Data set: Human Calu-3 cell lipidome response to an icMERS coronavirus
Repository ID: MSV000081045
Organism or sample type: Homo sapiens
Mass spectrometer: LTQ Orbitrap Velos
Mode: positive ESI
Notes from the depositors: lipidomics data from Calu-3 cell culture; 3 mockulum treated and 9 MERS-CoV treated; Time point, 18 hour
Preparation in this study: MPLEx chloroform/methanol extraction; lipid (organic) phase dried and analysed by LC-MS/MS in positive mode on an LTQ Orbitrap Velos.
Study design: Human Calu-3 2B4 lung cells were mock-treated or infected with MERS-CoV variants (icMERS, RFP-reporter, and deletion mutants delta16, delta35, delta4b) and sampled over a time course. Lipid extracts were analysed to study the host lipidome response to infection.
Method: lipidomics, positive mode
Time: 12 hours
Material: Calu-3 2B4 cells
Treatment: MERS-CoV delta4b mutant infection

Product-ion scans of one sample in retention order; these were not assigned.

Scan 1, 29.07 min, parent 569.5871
• [284.2768, 54]
• [285.2571, 100]
• [286.2322, 55]

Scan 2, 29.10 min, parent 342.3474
• [282.3157, 80]
• [300.3258, 4]
• [324.3261, 100]

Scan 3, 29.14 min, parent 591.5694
• [183.9799, 5]
• [306.2384, 64]
• [307.2607, 100]
• [308.2658, 64]
• [503.6695, 5]
• [505.9679, 9]
• [507.0892, 4]
• [509.4222, 3]
• [510.3342, 3]
• [531.4572, 14]
• [533.5575, 6]
• [549.4898, 3]
• [555.5138, 3]
• [573.6742, 24]
• [574.5845, 18]

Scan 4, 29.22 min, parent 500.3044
• [206.9687, 3]
• [216.9484, 100]
• [296.3255, 5]
• [306.3595, 3]
• [412.3052, 3]
• [415.2902, 8]
• [425.3291, 4]
• [440.3996, 8]
• [441.4008, 4]
• [443.4521, 8]
• [444.3612, 8]
• [449.4483, 3]
• [464.0472, 5]
• [465.3892, 3]
• [467.7438, 4]
• [482.2945, 37]
• [483.3811, 43]

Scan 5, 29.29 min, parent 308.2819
• [123.9454, 67]
• [201.8849, 59]
• [269.1810, 73]
• [290.1775, 100]

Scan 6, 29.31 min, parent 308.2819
• [168.9968, 3]
• [176.2255, 4]
• [177.1862, 3]
• [212.1874, 3]
• [266.1809, 5]
• [273.2705, 35]
• [290.2515, 22]
• [291.2360, 100]

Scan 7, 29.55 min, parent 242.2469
• [69.0575, 5]
• [88.0997, 14]
• [116.1301, 6]
• [122.1645, 7]
• [128.1250, 5]
• [135.0997, 12]
• [144.0773, 8]
• [158.1123, 16]
• [165.2061, 11]
• [170.1672, 5]
• [179.2201, 9]
• [182.2169, 25]
• [186.2379, 6]
• [197.1395, 7]
• [199.2308, 9]
• [200.1494, 10]
• [206.2254, 17]
• [210.2347, 6]
• [223.1762, 11]
• [224.1695, 100]
• [225.2006, 89]
• [235.1003, 6]

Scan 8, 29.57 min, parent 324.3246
• [123.0921, 13]
• [138.1099, 8]
• [142.0970, 21]
• [149.1296, 13]
• [151.1445, 11]
• [156.0677, 18]
• [170.1451, 17]
• [184.2082, 25]
• [208.1743, 10]
• [212.2052, 14]
• [226.2881, 20]
• [240.3042, 25]
• [247.2744, 41]
• [254.2538, 40]
• [264.1815, 11]
• [265.2848, 32]
• [266.2119, 9]
• [268.2658, 32]
• [278.3067, 10]
• [305.6778, 12]
• [306.3235, 100]
• [307.3022, 40]

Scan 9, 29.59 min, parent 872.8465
• [471.3836, 4]
• [504.0667, 4]
• [586.1868, 5]
• [673.6363, 8]
• [676.6922, 5]
• [687.7092, 100]
• [688.5966, 10]
• [771.6008, 16]
• [772.4326, 7]
• [773.8682, 4]
• [788.3734, 10]
• [799.4566, 7]
• [813.6600, 5]
• [814.7127, 6]
• [818.6614, 6]
• [828.3755, 5]
• [829.1229, 5]
• [837.7487, 8]
• [840.7189, 6]
• [854.8323, 22]
• [855.6826, 23]
• [856.6214, 4]

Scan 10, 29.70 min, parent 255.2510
• [109.0082, 3]
• [113.9859, 4]
• [123.0208, 5]
• [135.0453, 4]
• [142.0943, 4]
• [149.0299, 4]
• [163.1862, 4]
• [164.1646, 3]
• [195.1626, 6]
• [219.2047, 34]
• [220.1859, 63]
• [237.1727, 73]
• [238.1992, 100]

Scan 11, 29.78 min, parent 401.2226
• [300.3638, 5]
• [345.2500, 100]
• [346.2579, 8]
• [355.4164, 3]
• [365.3477, 3]
• [382.4497, 6]
• [383.3900, 18]
• [384.4211, 6]

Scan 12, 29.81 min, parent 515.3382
• [128.9538, 5]
• [341.0838, 3]
• [347.1419, 5]
• [385.1941, 5]
• [403.2028, 22]
• [441.2553, 33]
• [459.2662, 100]
• [497.3172, 4]

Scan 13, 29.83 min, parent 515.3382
• [432.9241, 4]
• [441.2318, 21]
• [455.2631, 3]
• [457.4341, 5]
• [459.2959, 100]
• [460.3712, 3]
• [471.5190, 3]
• [496.4096, 3]
• [497.3815, 33]
• [498.3391, 11]

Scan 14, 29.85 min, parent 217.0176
• [111.0554, 7]
• [115.0333, 11]
• [133.0478, 5]
• [135.1054, 5]
• [136.9098, 6]
• [155.0574, 68]
• [157.0340, 100]
• [157.9924, 15]
• [159.1559, 6]
• [161.0888, 6]
• [172.1972, 3]
• [173.1114, 59]
• [174.9792, 17]
• [176.0269, 21]
• [189.1517, 6]
• [199.2273, 80]
• [200.2134, 10]

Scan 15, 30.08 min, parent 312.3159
• [150.0954, 3]
• [164.0820, 3]
• [178.1256, 3]
• [199.1407, 3]
• [213.1868, 3]
• [227.1779, 4]
• [241.2322, 5]
• [255.2648, 4]
• [275.2719, 5]
• [276.2622, 60]
• [277.2591, 37]
• [294.2906, 100]
• [295.2556, 70]

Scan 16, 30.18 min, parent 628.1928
• [207.0146, 6]
• [223.0196, 36]
• [225.0564, 4]
• [297.1203, 3]
• [341.3364, 16]
• [355.1034, 33]
• [371.1125, 100]
• [389.2055, 4]
• [445.1697, 44]
• [453.1878, 4]
• [516.5179, 3]
• [567.5197, 3]
• [568.4820, 5]
• [569.5091, 6]
• [570.3611, 3]
• [593.0908, 35]
• [609.9404, 7]
• [610.6124, 12]
• [611.4324, 11]

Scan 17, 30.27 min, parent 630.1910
• [207.0313, 13]
• [208.0508, 11]
• [223.0157, 55]
• [224.0200, 19]
• [225.1596, 33]
• [355.1394, 32]
• [356.1352, 14]
• [357.1384, 47]
• [371.1407, 91]
• [372.1290, 59]
• [373.1204, 100]
• [431.1544, 26]
• [445.2151, 24]
• [447.0933, 67]
• [545.0468, 18]
• [570.5706, 26]
• [571.5532, 18]
• [594.3503, 13]
• [595.2526, 83]
• [611.7995, 34]
• [612.5345, 65]
• [613.3274, 34]

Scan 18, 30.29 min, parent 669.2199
• [307.1406, 12]
• [311.1884, 17]
• [340.1801, 15]
• [385.2090, 28]
• [409.2682, 14]
• [463.2870, 18]
• [497.5415, 15]
• [524.5553, 17]
• [525.3345, 15]
• [545.5976, 15]
• [557.2203, 14]
• [570.7699, 16]
• [582.4426, 15]
• [584.3043, 25]
• [587.4316, 12]
• [607.5331, 19]
• [608.7209, 18]
• [611.6399, 41]
• [613.1922, 24]
• [626.0500, 16]
• [651.4251, 100]
• [652.5150, 34]

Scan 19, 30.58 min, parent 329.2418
• [137.1032, 13]
• [149.0996, 15]
• [175.0698, 16]
• [181.0436, 7]
• [183.1255, 15]
• [189.1750, 9]
• [197.1603, 17]
• [203.1952, 7]
• [209.0819, 15]
• [213.1253, 11]
• [251.0001, 39]
• [252.9881, 81]
• [255.1582, 26]
• [269.2817, 9]
• [271.1435, 8]
• [273.1428, 7]
• [284.2882, 19]
• [287.3220, 7]
• [298.3171, 100]
• [299.3271, 24]
• [311.3513, 85]
• [312.2398, 18]

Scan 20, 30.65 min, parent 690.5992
• [164.9207, 7]
• [184.0735, 100]
• [239.7960, 6]
• [245.1474, 7]
• [260.8963, 6]
• [307.2108, 6]
• [337.8687, 5]
• [346.3019, 6]
• [353.2527, 6]
• [418.1095, 6]
• [455.8428, 6]
• [466.2491, 6]
• [494.8820, 6]
• [547.6769, 6]
• [598.0797, 7]

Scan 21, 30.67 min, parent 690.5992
• [183.9816, 42]
• [329.2480, 25]
• [381.2374, 44]
• [383.2844, 22]
• [385.1393, 22]
• [406.1682, 32]
• [407.3279, 22]
• [503.4553, 20]
• [549.5110, 34]
• [575.6599, 19]
• [628.6338, 27]
• [630.5734, 81]
• [631.5103, 61]
• [632.2578, 30]
• [633.0563, 18]
• [634.4026, 30]
• [635.4643, 22]
• [643.4805, 19]
• [655.4909, 26]
• [672.5382, 100]
• [673.5087, 60]
• [681.8001, 29]

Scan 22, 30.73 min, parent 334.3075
• [95.0951, 5]
• [109.0817, 6]
• [123.1114, 6]
• [148.8687, 5]
• [177.0669, 4]
• [191.2150, 9]
• [193.2054, 4]
• [194.1591, 5]
• [201.1479, 5]
• [207.1850, 7]
• [208.1253, 8]
• [216.1156, 5]
• [219.2302, 7]
• [232.2759, 11]
• [233.1966, 9]
• [236.1503, 10]
• [238.2148, 5]
• [264.1599, 6]
• [276.1591, 7]
• [299.3190, 48]
• [316.2895, 62]
• [317.2845, 100]

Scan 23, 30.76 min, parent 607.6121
• [298.3158, 100]
• [310.3283, 43]
• [323.2719, 46]
• [341.3118, 4]
• [549.6435, 4]
• [551.4263, 4]
• [589.5512, 6]

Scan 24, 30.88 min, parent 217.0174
• [111.0440, 4]
• [114.0700, 4]
• [115.0723, 10]
• [128.9534, 8]
• [142.0692, 4]
• [154.9908, 37]
• [157.0384, 100]
• [158.0071, 5]
• [160.8904, 6]
• [173.0735, 39]
• [175.0664, 20]
• [176.0773, 5]
• [186.1007, 4]
• [189.1259, 9]
• [198.2068, 4]
• [199.0981, 48]

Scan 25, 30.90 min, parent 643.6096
• [235.0922, 16]
• [359.2094, 31]
• [426.6559, 21]
• [485.8243, 16]
• [531.5302, 38]
• [555.3719, 25]
• [556.4307, 17]
• [558.3636, 32]
• [565.7399, 20]
• [581.5497, 23]
• [582.3281, 20]
• [583.4232, 38]
• [584.3715, 30]
• [585.4335, 26]
• [586.2922, 21]
• [592.8757, 17]
• [599.7838, 22]
• [600.6929, 41]
• [608.5650, 16]
• [625.5161, 100]
• [626.5749, 99]
• [635.4907, 42]

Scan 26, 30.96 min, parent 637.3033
• [329.2428, 49]
• [330.2462, 58]
• [331.2487, 12]
• [337.0237, 7]
• [393.0865, 16]
• [469.1175, 5]
• [525.1797, 39]
• [581.2428, 100]
• [637.3055, 16]

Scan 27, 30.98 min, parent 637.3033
• [329.2407, 13]
• [330.2485, 15]
• [331.2460, 4]
• [525.1841, 5]
• [581.2942, 100]

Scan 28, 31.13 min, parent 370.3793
• [106.0858, 3]
• [116.9681, 11]
• [195.0362, 100]
• [252.2392, 5]
• [268.9499, 5]
• [280.2346, 4]
• [297.2415, 5]
• [298.2463, 15]
• [310.9979, 5]
• [315.2552, 4]
• [316.2568, 14]
• [322.3452, 6]
• [324.3267, 11]
• [329.0075, 6]
• [340.3575, 95]
• [352.2951, 5]
• [352.3568, 6]
• [353.0430, 4]

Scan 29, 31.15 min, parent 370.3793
• [195.0647, 12]
• [268.7961, 4]
• [295.0034, 11]
• [297.2080, 13]
• [298.2132, 50]
• [310.3427, 12]
• [311.0971, 7]
• [315.2452, 3]
• [316.2789, 12]
• [324.3893, 14]
• [328.9650, 55]
• [334.2225, 3]
• [340.3339, 82]
• [352.3146, 100]
• [353.3142, 29]
• [355.1564, 4]

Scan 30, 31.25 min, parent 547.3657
• [100.1118, 15]
• [107.9142, 13]
• [108.0038, 12]
• [128.8725, 11]
• [131.8969, 12]
• [164.9207, 100]
• [225.2415, 12]
• [227.9968, 13]
• [263.0182, 19]
• [311.0802, 13]
• [369.3689, 12]
• [387.8577, 14]
• [406.2263, 15]
• [547.3661, 42]

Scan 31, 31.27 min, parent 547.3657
• [164.8755, 7]
• [238.8065, 4]
• [262.7701, 5]
• [353.1299, 7]
• [389.3416, 4]
• [393.7686, 4]
• [417.3579, 4]
• [443.3214, 5]
• [473.2916, 5]
• [475.0370, 10]
• [485.5424, 8]
• [486.7709, 4]
• [487.4532, 22]
• [488.5218, 9]
• [489.4055, 21]
• [503.4312, 7]
• [505.5182, 9]
• [510.4801, 6]
• [511.3468, 8]
• [529.3387, 100]
• [530.4214, 45]
• [538.7670, 7]

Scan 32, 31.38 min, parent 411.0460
• [104.9922, 4]
• [217.0182, 100]
• [329.2429, 36]

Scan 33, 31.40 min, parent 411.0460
• [216.9429, 100]
• [329.2404, 38]
• [351.3181, 3]
• [392.3778, 7]
• [393.2758, 13]

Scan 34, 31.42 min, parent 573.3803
• [267.0650, 10]
• [311.2047, 10]
• [357.4229, 9]
• [379.2359, 23]
• [401.3895, 7]
• [433.4275, 8]
• [441.3435, 11]
• [443.4258, 7]
• [459.2977, 7]
• [461.4120, 7]
• [488.3634, 25]
• [497.3143, 10]
• [501.3226, 9]
• [513.0037, 29]
• [515.4403, 43]
• [530.3806, 9]
• [531.5114, 7]
• [537.5182, 7]
• [554.6959, 26]
• [555.5474, 100]
• [556.5124, 29]
• [564.2266, 7]

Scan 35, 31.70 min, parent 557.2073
• [183.0606, 17]
• [339.9575, 12]
• [357.2735, 6]
• [472.2183, 4]
• [499.4004, 3]
• [538.4070, 6]
• [540.0208, 100]

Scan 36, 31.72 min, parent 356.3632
• [90.0704, 10]
• [102.9003, 3]
• [251.2580, 3]
• [268.1819, 6]
• [271.0527, 5]
• [284.8221, 8]
• [286.2243, 3]
• [297.2170, 4]
• [298.1926, 6]
• [300.3286, 11]
• [301.2128, 5]
• [310.3540, 24]
• [312.3367, 15]
• [314.3002, 7]
• [321.2909, 6]
• [338.4109, 100]
• [339.4180, 25]

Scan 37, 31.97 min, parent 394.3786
• [130.0516, 7]
• [163.0233, 5]
• [209.2461, 4]
• [240.2419, 3]
• [274.1080, 7]
• [309.0498, 6]
• [310.0056, 9]
• [318.2523, 4]
• [320.2871, 5]
• [334.2092, 8]
• [335.1731, 5]
• [336.3894, 23]
• [337.1014, 4]
• [338.2709, 9]
• [341.3293, 6]
• [348.3262, 5]
• [350.1230, 5]
• [352.3668, 19]
• [358.3229, 19]
• [359.3496, 8]
• [376.3267, 100]
• [377.3842, 64]

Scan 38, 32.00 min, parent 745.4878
• [106.9244, 4]
• [112.0617, 4]
• [117.0697, 18]
• [163.1107, 7]
• [184.0735, 93]
• [185.0776, 7]
• [193.1017, 26]
• [219.1745, 100]
• [280.9952, 5]
• [378.0249, 4]
• [407.1861, 6]
• [417.0464, 4]
• [484.2747, 5]
• [496.0015, 6]
• [567.5721, 4]
• [632.2010, 4]
• [745.4877, 18]

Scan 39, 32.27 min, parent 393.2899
• [71.0528, 18]
• [72.0960, 8]
• [113.0634, 26]
• [114.0898, 22]
• [148.9542, 100]
• [149.9729, 96]
• [150.9532, 54]
• [166.9817, 21]
• [167.9836, 20]
• [168.9757, 20]
• [262.2414, 7]
• [263.1784, 11]
• [279.1371, 22]
• [280.1643, 63]
• [281.1634, 95]
• [333.3801, 6]
• [335.3805, 20]
• [351.2412, 7]
• [357.3072, 6]
• [374.4604, 7]
• [375.3667, 47]
• [376.3159, 24]

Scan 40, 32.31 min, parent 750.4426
• [184.0585, 3]
• [314.1093, 48]
• [315.0980, 5]
• [370.2574, 17]
• [532.3152, 100]
• [533.2896, 15]
• [588.3979, 6]
• [732.8182, 5]
• [750.4514, 66]

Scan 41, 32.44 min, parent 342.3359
• [107.0093, 31]
• [115.1078, 35]
• [142.1673, 33]
• [146.9364, 33]
• [193.9635, 35]
• [234.7544, 35]
• [312.3271, 100]
• [314.3425, 79]
• [324.3285, 97]

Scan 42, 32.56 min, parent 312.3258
• [97.0290, 5]
• [98.0945, 4]
• [111.0862, 5]
• [149.1536, 5]
• [172.2188, 4]
• [185.2167, 8]
• [193.1668, 6]
• [198.2339, 4]
• [213.2256, 6]
• [214.2067, 4]
• [228.2312, 5]
• [241.2750, 8]
• [242.2695, 5]
• [252.1677, 11]
• [253.1917, 7]
• [257.3127, 37]
• [258.2147, 39]
• [270.2940, 6]
• [276.2483, 21]
• [277.3374, 28]
• [294.2789, 100]
• [295.2574, 75]

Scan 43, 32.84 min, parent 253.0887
• [81.0929, 4]
• [95.0815, 7]
• [97.0748, 3]
• [123.1063, 6]
• [137.1390, 6]
• [138.1162, 8]
• [150.9890, 5]
• [161.1548, 4]
• [165.0694, 7]
• [168.9362, 12]
• [177.0971, 4]
• [189.0526, 4]
• [193.0406, 49]
• [195.0284, 59]
• [196.1271, 12]
• [197.1631, 8]
• [207.2268, 9]
• [210.9540, 74]
• [217.1614, 28]
• [218.1880, 5]
• [235.1568, 100]
• [236.2072, 23]

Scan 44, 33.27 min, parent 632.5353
• [363.2757, 2]
• [364.2795, 3]
• [365.2827, 1]
• [475.4004, 2]
• [476.4047, 11]
• [477.4097, 15]
• [478.4133, 4]
• [502.4179, 2]
• [503.4224, 1]
• [518.4048, 6]
• [519.4081, 23]
• [520.4114, 9]
• [559.4894, 2]
• [616.5102, 2]
• [632.5363, 100]

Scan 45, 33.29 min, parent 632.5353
• [363.3546, 3]
• [364.4046, 4]
• [475.4947, 5]
• [476.4992, 20]
• [477.5031, 23]
• [478.5710, 5]
• [518.4954, 26]
• [519.5062, 100]
• [520.4887, 42]
• [559.5446, 4]
• [616.6280, 4]

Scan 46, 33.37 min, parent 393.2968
• [108.9873, 7]
• [113.1456, 6]
• [123.0521, 6]
• [149.0151, 9]
• [150.0521, 7]
• [151.0421, 7]
• [154.9364, 4]
• [167.9898, 4]
• [239.2022, 5]
• [262.1606, 5]
• [279.1642, 5]
• [280.2163, 8]
• [281.1665, 69]
• [333.2793, 5]
• [335.3233, 38]
• [337.3635, 8]
• [347.3472, 5]
• [351.4290, 6]
• [357.3972, 9]
• [374.3504, 11]
• [375.3806, 100]
• [376.3923, 40]

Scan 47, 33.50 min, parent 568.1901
• [355.0335, 8]
• [371.1554, 48]
• [435.5074, 4]
• [483.2933, 5]
• [494.5592, 3]
• [503.2206, 7]
• [507.4369, 13]
• [508.4915, 12]
• [509.6034, 7]
• [510.5956, 5]
• [518.6095, 11]
• [519.2352, 100]
• [533.5659, 3]
• [549.5323, 14]
• [550.4943, 22]
• [551.5880, 13]

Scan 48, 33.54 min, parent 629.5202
• [363.2744, 2]
• [431.3371, 21]
• [452.9749, 2]
• [461.3348, 3]
• [475.3995, 8]
• [487.3999, 3]
• [517.3976, 38]
• [543.4620, 9]
• [555.4590, 1]
• [556.4655, 3]
• [557.4749, 2]
• [614.4986, 2]
• [629.5206, 100]

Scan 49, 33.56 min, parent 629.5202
• [363.2974, 5]
• [364.2974, 6]
• [431.3749, 26]
• [461.3881, 5]
• [475.4567, 18]
• [476.4746, 16]
• [487.4456, 7]
• [517.4417, 100]
• [518.4580, 71]
• [543.4598, 19]
• [612.3423, 3]

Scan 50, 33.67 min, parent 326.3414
• [83.1119, 8]
• [97.0371, 8]
• [111.1136, 6]
• [121.1356, 5]
• [135.0756, 7]
• [153.1693, 5]
• [177.2073, 9]
• [206.2625, 6]
• [251.0731, 21]
• [255.3014, 6]
• [256.3227, 5]
• [266.2047, 15]
• [267.1588, 6]
• [269.1927, 5]
• [272.2732, 7]
• [284.2809, 9]
• [289.3044, 30]
• [290.3526, 39]
• [298.3034, 9]
• [307.3432, 23]
• [308.2938, 100]
• [309.3114, 71]

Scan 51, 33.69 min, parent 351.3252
• [95.0854, 62]
• [97.1011, 35]
• [109.1011, 78]
• [111.1167, 28]
• [113.0598, 40]
• [121.1015, 18]
• [123.1169, 82]
• [137.0963, 19]
• [137.1327, 100]
• [141.0914, 28]
• [151.1119, 16]
• [151.1483, 45]
• [165.1276, 24]
• [165.1642, 27]
• [179.1433, 19]
• [179.1794, 26]
• [183.1382, 79]
• [193.1588, 16]
• [207.1746, 27]
• [249.2220, 23]
• [333.3157, 43]
• [351.3227, 53]

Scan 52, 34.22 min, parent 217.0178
• [110.9711, 11]
• [115.0532, 9]
• [129.0901, 9]
• [142.9930, 4]
• [155.0424, 41]
• [157.0589, 100]
• [158.0223, 14]
• [161.1875, 10]
• [171.1347, 4]
• [173.1311, 43]
• [175.1572, 19]
• [176.0555, 17]
• [189.1740, 6]
• [199.1328, 56]
• [200.0832, 10]

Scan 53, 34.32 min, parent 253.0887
• [59.0721, 9]
• [81.0777, 3]
• [111.0136, 6]
• [123.1018, 6]
• [138.1769, 14]
• [151.0728, 11]
• [153.1745, 7]
• [165.0842, 11]
• [169.0059, 13]
• [174.9881, 4]
• [177.1961, 4]
• [179.1928, 6]
• [193.0803, 47]
• [195.0502, 52]
• [196.1782, 23]
• [197.0429, 7]
• [207.2135, 5]
• [210.1356, 3]
• [211.0198, 61]
• [217.2504, 19]
• [235.2381, 100]
• [236.2537, 25]

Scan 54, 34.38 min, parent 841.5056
• [581.5419, 100]
• [656.6588, 20]
• [756.5834, 4]
• [781.6396, 4]
• [783.4709, 4]
• [823.7224, 12]

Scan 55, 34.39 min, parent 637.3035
• [171.1377, 4]
• [255.2317, 3]
• [337.0238, 11]
• [393.0866, 20]
• [469.1174, 6]
• [525.1797, 45]
• [581.2429, 100]
• [637.3046, 8]

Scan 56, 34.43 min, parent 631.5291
• [363.2731, 2]
• [364.2794, 3]
• [431.3376, 7]
• [432.3399, 17]
• [433.3427, 10]
• [454.9732, 3]
• [462.3370, 2]
• [475.3987, 6]
• [476.4028, 16]
• [477.4058, 7]
• [488.4030, 2]
• [489.4071, 2]
• [501.4141, 2]
• [517.3962, 4]
• [518.4010, 25]
• [519.4036, 23]
• [544.4647, 5]
• [545.4678, 5]
• [557.4730, 2]
• [558.4815, 3]
• [616.5092, 2]
• [631.5300, 100]

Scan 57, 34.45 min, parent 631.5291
• [364.3394, 6]
• [431.3641, 11]
• [432.3647, 25]
• [433.3798, 13]
• [461.3276, 3]
• [462.3700, 4]
• [463.3340, 4]
• [475.5231, 10]
• [476.4550, 23]
• [477.5137, 10]
• [488.4470, 6]
• [489.4663, 7]
• [501.5121, 5]
• [517.4419, 19]
• [518.4380, 100]
• [519.4457, 99]
• [520.4197, 5]
• [543.5997, 3]
• [544.5373, 16]
• [545.5214, 14]
• [613.5818, 4]
• [614.5952, 3]

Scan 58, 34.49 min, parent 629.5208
• [363.2750, 2]
• [431.3376, 20]
• [461.3354, 3]
• [475.3998, 8]
• [487.3998, 3]
• [517.3983, 38]
• [543.4626, 8]
• [614.5007, 2]
• [629.5234, 100]

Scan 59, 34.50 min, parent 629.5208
• [364.3225, 4]
• [431.4187, 26]
• [461.4153, 6]
• [475.4884, 7]
• [487.4651, 9]
• [517.4799, 100]
• [543.5331, 16]

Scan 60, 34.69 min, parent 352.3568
• [81.0706, 5]
• [88.0646, 100]
• [95.0591, 5]
• [97.1199, 6]
• [108.9995, 6]
• [149.1828, 7]
• [156.1773, 8]
• [163.1508, 7]
• [170.1644, 19]
• [177.2043, 5]
• [184.1531, 33]
• [198.0680, 35]
• [212.1744, 29]
• [226.1993, 33]
• [240.2340, 25]
• [247.2449, 58]
• [254.2529, 33]
• [265.2612, 27]
• [268.3033, 28]
• [282.3097, 36]
• [334.3603, 36]
• [335.2887, 5]
